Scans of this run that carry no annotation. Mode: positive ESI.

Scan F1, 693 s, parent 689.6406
strong (>30%): 689.643
weak (<5%): 370.365 591.485 369.343 629.919 525.877 672.484 265.249 184.072 672.515 83.082

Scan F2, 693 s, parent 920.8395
strong (>30%): 920.850 623.578
medium (5-30%): 369.347 647.563
weak (<5%): 575.504 367.341 885.982 535.480 903.831 647.596 535.453 647.612 903.684 860.619 647.583 621.604 175.147 903.945 885.916

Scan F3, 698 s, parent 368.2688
strong (>30%): 88.113 368.271 89.116
medium (5-30%): 90.117 323.313
weak (<5%): 199.962 302.141 351.185

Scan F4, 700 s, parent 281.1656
strong (>30%): 151.028 150.026 149.023
medium (5-30%): 281.165 207.092 206.089
weak (<5%): 121.028 205.086 122.031 123.033

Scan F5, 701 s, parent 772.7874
strong (>30%): 772.796 755.770
medium (5-30%): 475.530 298.272 571.610 517.504 755.807
weak (<5%): 492.552 571.592 447.415 125.130 770.343 184.068 279.228 184.080 447.489 195.211 167.177 499.536 492.533 492.567 111.113 712.549 97.101

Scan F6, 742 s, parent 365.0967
strong (>30%): 320.295
medium (5-30%): 149.022 279.158 320.975 263.017 304.956 88.113 203.055 205.084
weak (<5%): 330.260 242.964 261.006 86.071 157.103 304.978 59.063

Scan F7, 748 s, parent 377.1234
strong (>30%): 377.128 256.965 261.043
medium (5-30%): 217.053 149.022 342.311 360.317 317.016 235.065 226.997 316.905 160.991 279.058
weak (<5%): 167.032 298.891 291.959 99.092 98.973 128.951 294.976 88.113 268.271 232.981 211.009 359.238 342.258

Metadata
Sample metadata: run type: pooled QC; method: reversed-phase LC-MS positive mode QTOF
Dataset: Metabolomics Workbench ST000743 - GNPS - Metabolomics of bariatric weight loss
